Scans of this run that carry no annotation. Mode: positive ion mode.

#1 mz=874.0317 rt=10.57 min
peak_mz=574.4992, relInt=253
peak_mz=575.4968, relInt=646
peak_mz=576.5050, relInt=999
peak_mz=599.5131, relInt=94
peak_mz=600.5023, relInt=608
peak_mz=601.5149, relInt=235
peak_mz=602.5213, relInt=182
peak_mz=758.5776, relInt=106
peak_mz=856.7478, relInt=469
peak_mz=856.8135, relInt=112

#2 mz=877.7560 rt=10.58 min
peak_mz=575.5036, relInt=180
peak_mz=576.5067, relInt=325
peak_mz=577.5175, relInt=737
peak_mz=578.5203, relInt=999
peak_mz=579.5341, relInt=173
peak_mz=580.5367, relInt=302
peak_mz=603.5335, relInt=555
peak_mz=604.5369, relInt=871
peak_mz=606.5528, relInt=37
peak_mz=860.7783, relInt=83

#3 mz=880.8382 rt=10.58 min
peak_mz=577.5128, relInt=220
peak_mz=578.5204, relInt=531
peak_mz=579.5248, relInt=837
peak_mz=580.5267, relInt=999
peak_mz=581.5323, relInt=719
peak_mz=582.5433, relInt=154
peak_mz=604.5363, relInt=188
peak_mz=605.5374, relInt=537
peak_mz=606.5453, relInt=697
peak_mz=607.5471, relInt=550

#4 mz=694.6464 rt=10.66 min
peak_mz=369.3519, relInt=135
peak_mz=370.3539, relInt=333
peak_mz=371.3593, relInt=208
peak_mz=407.2546, relInt=21
peak_mz=579.5296, relInt=999
peak_mz=694.6456, relInt=300

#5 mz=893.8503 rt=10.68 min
peak_mz=578.5206, relInt=120
peak_mz=591.5271, relInt=214
peak_mz=592.5343, relInt=615
peak_mz=593.5405, relInt=999
peak_mz=594.5434, relInt=822
peak_mz=604.5367, relInt=270
peak_mz=605.5392, relInt=581
peak_mz=606.5433, relInt=461
peak_mz=619.5537, relInt=169
peak_mz=620.5602, relInt=172

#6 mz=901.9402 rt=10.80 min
peak_mz=599.5015, relInt=38
peak_mz=600.5079, relInt=83
peak_mz=601.5183, relInt=480
peak_mz=602.5210, relInt=999
peak_mz=602.6229, relInt=86
peak_mz=603.5344, relInt=285
peak_mz=604.5391, relInt=544
peak_mz=628.5388, relInt=65
peak_mz=884.7776, relInt=220
peak_mz=884.8838, relInt=32

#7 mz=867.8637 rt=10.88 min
peak_mz=579.5349, relInt=611
peak_mz=580.5380, relInt=999

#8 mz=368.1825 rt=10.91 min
peak_mz=88.1144, relInt=178
peak_mz=309.9055, relInt=999

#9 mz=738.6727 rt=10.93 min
peak_mz=88.0770, relInt=918
peak_mz=88.1135, relInt=844
peak_mz=100.1142, relInt=998
peak_mz=433.3015, relInt=413
peak_mz=579.5432, relInt=477
peak_mz=580.5212, relInt=382
peak_mz=580.5488, relInt=828
peak_mz=685.5585, relInt=415
peak_mz=703.5794, relInt=999
peak_mz=703.6149, relInt=421

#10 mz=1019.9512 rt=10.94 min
peak_mz=147.1178, relInt=11
peak_mz=161.1324, relInt=12
peak_mz=179.1825, relInt=12
peak_mz=369.3520, relInt=359
peak_mz=651.6055, relInt=23
peak_mz=737.6901, relInt=37
peak_mz=885.7849, relInt=15
peak_mz=937.8218, relInt=158
peak_mz=1002.8905, relInt=15
peak_mz=1019.9507, relInt=999

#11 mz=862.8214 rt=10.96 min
peak_mz=561.5204, relInt=72
peak_mz=563.5241, relInt=666
peak_mz=565.5531, relInt=726
peak_mz=575.5029, relInt=187
peak_mz=577.5192, relInt=205
peak_mz=589.5521, relInt=999
peak_mz=591.5645, relInt=158
peak_mz=603.5337, relInt=196
peak_mz=785.6629, relInt=55
peak_mz=845.7867, relInt=141

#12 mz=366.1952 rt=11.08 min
peak_mz=88.1132, relInt=385
peak_mz=201.0475, relInt=155
peak_mz=279.0925, relInt=999
peak_mz=286.8914, relInt=63
peak_mz=331.2644, relInt=102
peak_mz=348.9946, relInt=52
peak_mz=366.2004, relInt=90

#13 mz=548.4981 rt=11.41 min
peak_mz=88.1132, relInt=42
peak_mz=107.0490, relInt=178
peak_mz=149.0595, relInt=424
peak_mz=163.1116, relInt=47
peak_mz=167.0700, relInt=236
peak_mz=419.3512, relInt=861
peak_mz=475.4147, relInt=999
peak_mz=489.2558, relInt=63
peak_mz=531.4757, relInt=117
peak_mz=548.5034, relInt=806

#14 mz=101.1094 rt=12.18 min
peak_mz=53.0420, relInt=7
peak_mz=54.0447, relInt=8
peak_mz=55.0572, relInt=172
peak_mz=56.0606, relInt=273
peak_mz=59.0631, relInt=257
peak_mz=60.0472, relInt=31
peak_mz=83.0872, relInt=37
peak_mz=84.0903, relInt=328
peak_mz=101.1110, relInt=999

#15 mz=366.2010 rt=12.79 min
peak_mz=84.0813, relInt=20
peak_mz=88.1136, relInt=312
peak_mz=201.0450, relInt=121
peak_mz=223.1086, relInt=52
peak_mz=261.9931, relInt=21
peak_mz=263.0187, relInt=33
peak_mz=279.0937, relInt=999
peak_mz=331.9509, relInt=35
peak_mz=366.2006, relInt=295

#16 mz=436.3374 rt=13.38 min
peak_mz=88.1125, relInt=130
peak_mz=149.0227, relInt=529
peak_mz=167.0333, relInt=158
peak_mz=263.0578, relInt=54
peak_mz=271.9728, relInt=312
peak_mz=348.0345, relInt=62
peak_mz=357.9360, relInt=63
peak_mz=376.0249, relInt=151
peak_mz=391.2875, relInt=605
peak_mz=436.3428, relInt=999

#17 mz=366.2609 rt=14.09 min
peak_mz=88.1130, relInt=453
peak_mz=181.0592, relInt=20
peak_mz=201.0465, relInt=111
peak_mz=223.1103, relInt=33
peak_mz=279.0931, relInt=999
peak_mz=282.1833, relInt=21
peak_mz=331.2540, relInt=29
peak_mz=331.9491, relInt=23
peak_mz=366.2554, relInt=69

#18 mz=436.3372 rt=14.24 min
peak_mz=149.0230, relInt=356
peak_mz=213.9345, relInt=127
peak_mz=263.0546, relInt=222
peak_mz=271.9774, relInt=105
peak_mz=279.1617, relInt=76
peak_mz=348.0389, relInt=153
peak_mz=375.9918, relInt=71
peak_mz=376.0191, relInt=88
peak_mz=391.2853, relInt=396
peak_mz=436.3399, relInt=999

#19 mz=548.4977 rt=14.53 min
peak_mz=107.0502, relInt=204
peak_mz=149.0598, relInt=385
peak_mz=163.1121, relInt=73
peak_mz=167.0702, relInt=198
peak_mz=219.1723, relInt=41
peak_mz=419.3528, relInt=845
peak_mz=475.4155, relInt=999
peak_mz=489.2554, relInt=61
peak_mz=531.4781, relInt=154
peak_mz=548.5031, relInt=756

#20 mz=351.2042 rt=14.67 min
peak_mz=104.9918, relInt=152
peak_mz=186.9928, relInt=361
peak_mz=247.0469, relInt=181
peak_mz=256.9028, relInt=159
peak_mz=263.0533, relInt=481
peak_mz=268.9982, relInt=541
peak_mz=298.9153, relInt=323
peak_mz=316.9303, relInt=176
peak_mz=333.9545, relInt=241
peak_mz=351.2050, relInt=999

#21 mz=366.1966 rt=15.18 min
peak_mz=88.1134, relInt=337
peak_mz=201.0452, relInt=76
peak_mz=263.0148, relInt=30
peak_mz=279.0942, relInt=999
peak_mz=296.9177, relInt=76
peak_mz=305.9414, relInt=71
peak_mz=366.2013, relInt=282

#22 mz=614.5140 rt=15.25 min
peak_mz=100.1133, relInt=232
peak_mz=266.9994, relInt=33
peak_mz=281.0143, relInt=90
peak_mz=295.0324, relInt=51
peak_mz=549.3240, relInt=29
peak_mz=563.3442, relInt=108
peak_mz=579.3737, relInt=127
peak_mz=597.3934, relInt=56
peak_mz=597.4535, relInt=38
peak_mz=614.5172, relInt=999

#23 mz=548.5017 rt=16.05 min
peak_mz=88.1136, relInt=44
peak_mz=107.0491, relInt=196
peak_mz=149.0589, relInt=398
peak_mz=163.1105, relInt=72
peak_mz=167.0693, relInt=209
peak_mz=219.1754, relInt=38
peak_mz=419.3523, relInt=880
peak_mz=475.4144, relInt=999
peak_mz=531.4739, relInt=181
peak_mz=548.5026, relInt=886

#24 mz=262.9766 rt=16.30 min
peak_mz=101.0075, relInt=40
peak_mz=101.9495, relInt=20
peak_mz=104.9930, relInt=999
peak_mz=143.0498, relInt=167
peak_mz=203.1098, relInt=199

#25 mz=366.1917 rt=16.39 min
peak_mz=88.1142, relInt=321
peak_mz=201.0454, relInt=138
peak_mz=263.0197, relInt=52
peak_mz=279.0938, relInt=999
peak_mz=296.9124, relInt=48
peak_mz=321.9718, relInt=21
peak_mz=331.9531, relInt=54
peak_mz=348.9723, relInt=22

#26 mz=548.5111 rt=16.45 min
peak_mz=107.0492, relInt=197
peak_mz=149.0596, relInt=471
peak_mz=163.1113, relInt=46
peak_mz=167.0701, relInt=189
peak_mz=205.1199, relInt=31
peak_mz=419.3535, relInt=859
peak_mz=475.4149, relInt=999
peak_mz=489.2461, relInt=43
peak_mz=531.4722, relInt=139
peak_mz=548.5068, relInt=882

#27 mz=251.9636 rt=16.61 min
peak_mz=133.9797, relInt=368
peak_mz=168.1146, relInt=412
peak_mz=191.9283, relInt=147
peak_mz=210.1606, relInt=999
peak_mz=235.1693, relInt=975

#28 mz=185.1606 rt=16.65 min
peak_mz=58.0709, relInt=51
peak_mz=84.0462, relInt=44
peak_mz=84.0828, relInt=398
peak_mz=100.1135, relInt=234
peak_mz=125.9594, relInt=43
peak_mz=126.0927, relInt=182
peak_mz=142.9369, relInt=34
peak_mz=143.0829, relInt=46
peak_mz=167.9692, relInt=74
peak_mz=185.1644, relInt=999

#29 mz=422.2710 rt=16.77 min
peak_mz=187.0694, relInt=275
peak_mz=256.9990, relInt=483
peak_mz=258.0093, relInt=242
peak_mz=315.0033, relInt=936
peak_mz=327.0379, relInt=999
peak_mz=327.9595, relInt=637
peak_mz=343.9208, relInt=559
peak_mz=344.9863, relInt=466
peak_mz=361.9170, relInt=191
peak_mz=361.9372, relInt=764

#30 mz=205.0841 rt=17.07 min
peak_mz=78.9541, relInt=157
peak_mz=119.9760, relInt=140
peak_mz=122.9415, relInt=185
peak_mz=127.9559, relInt=554
peak_mz=128.9564, relInt=356
peak_mz=163.9673, relInt=815
peak_mz=169.9661, relInt=639
peak_mz=170.9675, relInt=999
peak_mz=186.9908, relInt=348
peak_mz=187.9939, relInt=470

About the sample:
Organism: Homo sapiens
Study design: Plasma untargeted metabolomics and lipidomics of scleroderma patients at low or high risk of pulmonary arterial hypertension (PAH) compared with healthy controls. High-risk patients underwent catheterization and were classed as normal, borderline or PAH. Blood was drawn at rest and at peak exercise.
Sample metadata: material: plasma; method: reversed-phase LC-MS, positive mode, QTOF; clinical group: scleroderma, high risk, normal pulmonary pressures; treatment: rest
Title: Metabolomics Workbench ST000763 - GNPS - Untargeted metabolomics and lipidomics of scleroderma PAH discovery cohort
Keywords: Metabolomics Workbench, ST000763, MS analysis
